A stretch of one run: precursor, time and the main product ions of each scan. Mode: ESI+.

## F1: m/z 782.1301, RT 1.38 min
m/z 144.0814 [100.0], 161.1069 [30.5], 622.0269 [27.4], 145.0864 [15.3], 623.0323 [4.8], 162.1131 [4.6].

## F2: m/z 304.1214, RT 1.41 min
m/z 304.1229 [100.0], 180.1008 [22.7], 286.1107 [11.1], 101.0619 [10.9], 210.1126 [9.7], 102.0952 [8.4], 238.0943 [6.6], 194.1145 [6.4], 256.1092 [6.2], 204.0706 [6.1].

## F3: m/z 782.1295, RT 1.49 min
m/z 144.0816 [100.0], 161.1092 [25.9], 622.0319 [17.4], 145.0868 [15.9], 623.0320 [5.6], 162.1114 [5.2], 540.5391 [3.2].

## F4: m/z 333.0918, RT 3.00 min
m/z 241.0865 [100.0], 287.0834 [71.6], 333.0879 [46.6], 289.0975 [46.4], 213.0919 [16.4], 223.0755 [16.2], 195.0817 [14.3], 226.0621 [13.3], 288.0856 [11.4], 269.0807 [10.2].

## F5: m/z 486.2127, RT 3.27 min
m/z 486.2119 [100.0], 124.1119 [37.6], 142.1238 [22.2], 468.1970 [21.9], 442.2217 [18.4], 313.1164 [10.3], 424.2173 [9.7], 398.2328 [9.1], 443.2181 [8.0], 307.1155 [7.4].

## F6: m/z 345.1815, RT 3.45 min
m/z 345.1813 [100.0], 329.1132 [32.1], 311.1035 [30.1], 118.0662 [18.2], 283.1081 [16.5], 218.1184 [15.6], 245.1290 [14.8], 255.0772 [9.2], 269.0929 [7.2], 255.1136 [5.8].

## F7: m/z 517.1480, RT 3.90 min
m/z 517.1461 [100.0], 333.0668 [14.2], 473.1548 [11.3], 501.1171 [8.7], 123.0406 [7.0], 295.1490 [7.0], 387.0765 [6.0], 163.0390 [5.3], 193.0854 [5.3], 474.1590 [5.2].

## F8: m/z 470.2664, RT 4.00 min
m/z 345.1817 [100.0], 470.2672 [42.2], 346.1847 [24.8], 166.0886 [8.4], 344.1748 [5.0], 126.0928 [4.1], 194.0802 [3.7], 180.1011 [3.4], 347.1907 [3.2], 285.1570 [3.2].

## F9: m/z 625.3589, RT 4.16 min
m/z 622.0282 [100.0], 623.0314 [28.0], 468.2498 [19.6], 593.3334 [14.3], 540.0063 [12.2], 344.1726 [8.0], 469.2510 [6.9], 594.3353 [6.0], 477.9890 [5.1], 558.0190 [4.4].

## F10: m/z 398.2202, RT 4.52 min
m/z 107.0497 [100.0], 206.1178 [96.6], 277.1916 [30.2], 207.1180 [13.1], 108.0546 [11.5], 121.0645 [7.7], 112.1136 [7.5], 149.0593 [6.0], 278.1890 [5.2], 209.0787 [4.3].

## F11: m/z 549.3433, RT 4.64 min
m/z 300.1831 [100.0], 299.1778 [48.5], 549.3431 [39.0], 301.1861 [26.2], 425.2691 [19.5], 424.2632 [11.6], 426.2745 [10.5], 227.1578 [3.1], 302.1920 [3.0], 261.1119 [3.0].

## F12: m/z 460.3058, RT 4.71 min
m/z 460.3059 [100.0], 174.0920 [19.8], 251.1203 [4.3], 123.0425 [3.8], 444.2786 [3.6], 109.1006 [3.2], 189.1324 [3.1], 211.0687 [2.8], 253.1032 [2.8], 294.0974 [2.8].

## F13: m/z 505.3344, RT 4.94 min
m/z 505.3341 [100.0], 133.1018 [5.7], 123.0813 [4.9], 503.2611 [4.7], 277.1444 [4.6], 404.2871 [3.7], 109.0655 [3.7], 503.2291 [3.7], 123.0429 [3.6], 323.1377 [3.5].

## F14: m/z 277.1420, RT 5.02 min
m/z 201.0474 [100.0], 219.0575 [56.3], 173.0525 [8.8], 202.0496 [7.0], 171.0345 [3.8], 220.0601 [2.8], 144.0826 [2.7], 183.0388 [2.6].

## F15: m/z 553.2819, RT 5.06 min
m/z 553.2812 [100.0], 255.1868 [42.4], 387.2308 [42.2], 432.1903 [41.4], 388.2381 [33.7], 418.2151 [9.6], 372.2119 [9.2], 433.1975 [8.6], 389.2423 [8.1], 243.1906 [6.1].

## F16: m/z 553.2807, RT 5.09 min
m/z 553.2801 [100.0], 387.2325 [54.2], 388.2383 [52.2], 255.1871 [51.0], 432.1925 [37.6], 550.4053 [17.9], 389.2450 [12.0], 267.1505 [12.0], 256.1911 [11.6], 386.2206 [10.9].

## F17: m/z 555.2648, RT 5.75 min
m/z 555.2609 [100.0], 285.2429 [21.2], 237.1114 [8.6], 311.1455 [6.9], 137.0578 [5.9], 123.0446 [5.6], 389.2092 [5.4], 158.0829 [5.3], 286.2487 [4.5], 293.1676 [4.1].

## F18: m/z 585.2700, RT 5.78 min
m/z 585.2710 [100.0], 583.2579 [10.3], 123.0450 [8.7], 569.2395 [8.5], 565.2484 [8.4], 555.2557 [7.7], 197.0789 [6.9], 166.0491 [6.8], 181.0821 [6.7], 329.1135 [6.0].

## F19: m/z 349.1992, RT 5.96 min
m/z 349.1985 [100.0], 293.1354 [9.5], 135.0829 [5.2], 97.0668 [4.6], 222.8984 [4.5], 235.1020 [4.4], 199.0210 [4.4].

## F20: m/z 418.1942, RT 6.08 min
m/z 395.1786 [100.0], 317.2022 [81.1], 377.1655 [68.8], 299.1888 [32.8], 133.0649 [24.1], 281.1801 [21.9], 413.1817 [21.0], 152.9537 [18.0], 295.1959 [16.3], 396.1802 [16.3].

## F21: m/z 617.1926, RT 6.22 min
m/z 615.1920 [100.0], 540.0044 [88.1], 587.1960 [50.5], 617.1919 [49.7], 589.1908 [33.2], 591.2032 [26.4], 585.1860 [26.3], 455.9882 [25.6], 588.1754 [22.6], 477.9905 [22.1].

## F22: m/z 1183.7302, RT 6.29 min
m/z 1183.7324 [100.0], 569.2736 [5.1], 340.1885 [3.0], 542.3157 [2.7], 933.5509 [2.6], 391.2296 [2.5], 224.2019 [2.4], 183.1517 [2.3], 601.3801 [2.3], 537.3757 [1.8].

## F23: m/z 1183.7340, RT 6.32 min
m/z 1183.7291 [100.0], 542.3172 [5.4], 932.5489 [4.3], 601.3731 [3.6], 183.1511 [3.2], 804.4540 [2.4], 340.1861 [2.3], 730.4067 [2.2], 765.5125 [2.2], 453.2734 [2.1].

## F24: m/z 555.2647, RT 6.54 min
m/z 555.2595 [100.0], 123.0420 [11.2], 483.2723 [11.0], 295.1551 [8.3], 279.1223 [8.0], 123.0818 [6.5], 179.0682 [6.3], 197.0795 [5.9], 179.1070 [5.6], 353.1503 [5.4].

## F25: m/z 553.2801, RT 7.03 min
m/z 553.2814 [100.0], 551.2658 [73.1], 522.2288 [12.8], 523.2356 [6.8], 523.2670 [6.5], 509.2567 [5.3], 481.2972 [5.0], 525.2838 [4.6], 510.2597 [4.1], 551.3533 [3.4].

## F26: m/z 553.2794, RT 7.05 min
m/z 553.2811 [100.0], 551.2663 [74.5], 522.2307 [14.1], 523.2327 [10.5], 551.3595 [10.4], 481.2982 [9.3], 509.2536 [8.8], 525.2896 [8.4], 510.2556 [7.2], 523.2697 [6.5].

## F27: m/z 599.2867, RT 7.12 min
m/z 511.2364 [100.0], 542.2525 [82.2], 567.2632 [41.7], 512.2397 [35.2], 543.2565 [30.8], 599.2901 [13.2], 568.2585 [10.0], 510.2278 [9.7], 466.2169 [8.6], 513.2468 [8.3].

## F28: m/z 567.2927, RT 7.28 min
m/z 567.3000 [100.0], 565.2468 [41.2], 523.2725 [34.5], 237.1115 [13.5], 524.2789 [10.5], 179.0694 [9.6], 209.0809 [9.6], 133.1025 [9.3], 181.0856 [8.0], 495.2252 [7.8].

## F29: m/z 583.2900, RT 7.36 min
m/z 583.2919 [100.0], 523.2384 [16.1], 524.2383 [11.6], 193.0849 [5.2], 237.1102 [4.8], 360.1665 [3.8], 181.0843 [3.3], 409.2076 [3.3], 251.1257 [3.2], 293.1362 [3.2].

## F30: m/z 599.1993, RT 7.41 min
m/z 571.2061 [100.0], 599.1984 [66.9], 573.2026 [55.9], 572.2087 [38.0], 499.1809 [26.3], 575.1993 [24.5], 570.1617 [22.7], 574.2036 [21.0], 572.1577 [19.7], 470.1479 [17.3].

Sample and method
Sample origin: Ceratotherium simum simum
Instrument: maXis
Study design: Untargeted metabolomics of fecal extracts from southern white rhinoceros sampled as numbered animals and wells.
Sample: extract: methanol; method: C18 RP-UHPLC, positive mode, Bruker maXis Impact; material: feces
Project: SD Zoo - TheWilds - Maxis
